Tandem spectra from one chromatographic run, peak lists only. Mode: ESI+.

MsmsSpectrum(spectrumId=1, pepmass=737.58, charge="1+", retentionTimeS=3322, peak_mz=[184.0601, 185.0610, 186.0649, 187.0890], rel=[100, 41, 31, 5])

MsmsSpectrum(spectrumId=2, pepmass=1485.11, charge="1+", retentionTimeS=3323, peak_mz=[716.7374, 718.6688, 719.6829, 722.6026, 731.5369, 732.6398, 733.8319, 734.6693, 735.5925, 736.5624, 737.6067, 743.0128, 744.5309, 762.6063, 766.6355, 767.6694, 768.7117, 769.7208, 774.6035, 780.6503, 782.8502, 783.7168, 793.8401, 805.0552, 843.7638, 858.9293, 884.6095, 908.9409, 934.7819, 949.9050, 950.7654, 989.4139, 1036.6433, 1104.2001, 1126.3831, 1426.1177], rel=[8, 100, 73, 12, 8, 17, 13, 15, 7, 9, 5, 7, 7, 12, 47, 88, 52, 37, 6, 6, 6, 14, 6, 7, 6, 24, 20, 10, 25, 10, 10, 9, 7, 11, 6, 23])

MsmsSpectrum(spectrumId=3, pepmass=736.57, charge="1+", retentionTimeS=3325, peak_mz=[124.9994, 184.0728, 185.0763, 186.0770], rel=[3, 100, 25, 10])

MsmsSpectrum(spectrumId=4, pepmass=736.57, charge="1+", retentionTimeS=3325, peak_mz=[184.0519, 185.0604, 186.0419], rel=[100, 29, 10])

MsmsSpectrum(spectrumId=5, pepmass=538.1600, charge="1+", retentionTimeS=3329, peak_mz=[147.0652, 149.0443, 150.0434, 151.0410, 167.0549, 221.0836, 222.0837, 223.0646, 224.0616, 225.0577, 227.0384, 239.0938, 241.0914, 281.0501, 282.0505, 283.0472, 299.0606, 300.0612, 301.0579, 326.9628, 327.9656, 328.9621, 341.0170, 342.0164, 343.0141, 344.9752, 345.9762, 346.9727, 357.0678, 359.0259, 360.0273, 361.0245, 415.0340, 416.0365, 417.0335, 505.1028], rel=[26, 81, 12, 20, 9, 16, 4, 15, 3, 8, 2, 5, 4, 83, 39, 100, 64, 33, 73, 4, 5, 16, 8, 6, 21, 9, 8, 22, 3, 6, 3, 19, 12, 15, 93, 7])

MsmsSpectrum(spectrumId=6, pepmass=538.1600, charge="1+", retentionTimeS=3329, peak_mz=[281.0532, 282.0897, 283.0411, 504.2229, 505.1281, 521.0977, 521.7204], rel=[7, 4, 9, 2, 36, 100, 2])

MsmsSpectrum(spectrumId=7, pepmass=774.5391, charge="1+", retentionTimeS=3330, peak_mz=[91.0537, 93.0693, 95.0849, 105.0693, 107.0850, 109.1007, 117.0695, 119.0851, 121.1007, 124.9993, 131.0851, 133.1007, 135.1165, 143.0848, 145.1008, 147.1162, 159.1163, 161.1321, 184.0728, 185.0764, 186.0772, 198.0883, 292.2990, 385.2726, 390.2752], rel=[8, 7, 6, 5, 5, 2, 5, 7, 4, 3, 6, 5, 3, 3, 4, 3, 3, 2, 85, 16, 5, 16, 14, 100, 26])

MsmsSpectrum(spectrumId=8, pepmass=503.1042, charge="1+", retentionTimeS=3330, peak_mz=[123.1161, 147.0651, 149.0443, 167.0549, 221.0835, 239.0945, 264.2686, 265.0158, 281.0501, 283.0317, 299.0608, 326.9646, 341.0158, 344.9754, 359.0257, 399.0044, 415.0342], rel=[3, 30, 100, 12, 22, 7, 4, 3, 77, 3, 58, 29, 15, 41, 8, 2, 10])

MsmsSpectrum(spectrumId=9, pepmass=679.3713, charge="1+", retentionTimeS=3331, peak_mz=[305.3384, 321.9969, 323.3079, 623.4265, 659.7570, 660.7340, 661.7233, 662.3989], rel=[20, 41, 100, 17, 2, 5, 25, 83])

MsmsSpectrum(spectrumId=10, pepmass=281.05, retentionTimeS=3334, peak_mz=[85.1140, 123.1307, 139.1468, 149.1301, 150.1153, 151.1127, 182.9894, 189.2363, 206.2360, 207.1588, 209.9363, 234.1361, 235.2076, 263.3112, 264.2266, 265.1306, 267.0508], rel=[3, 9, 7, 16, 4, 11, 3, 3, 46, 94, 3, 3, 7, 100, 11, 2, 3])

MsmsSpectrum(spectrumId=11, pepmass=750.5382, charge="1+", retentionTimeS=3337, peak_mz=[266.2968, 361.2877, 362.2976, 364.2825, 365.2564, 366.2656, 385.2475, 386.3366, 387.3034, 390.2372, 609.5302, 732.5848], rel=[4, 19, 3, 100, 10, 5, 2, 4, 47, 77, 24, 29])

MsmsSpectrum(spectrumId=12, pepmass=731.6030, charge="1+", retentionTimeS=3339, peak_mz=[184.0607, 589.7026, 590.5536, 713.6344], rel=[100, 3, 30, 13])

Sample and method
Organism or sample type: Homo sapiens
MS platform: LTQ Orbitrap Velos
Sample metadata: material: primary human microvascular endothelial cells; time: 12 h; method: lipidomics, positive mode, HSS T3 column, LTQ Orbitrap Velos; treatment: mock infection; extract: MPLEx chloroform phase (lipids)
Data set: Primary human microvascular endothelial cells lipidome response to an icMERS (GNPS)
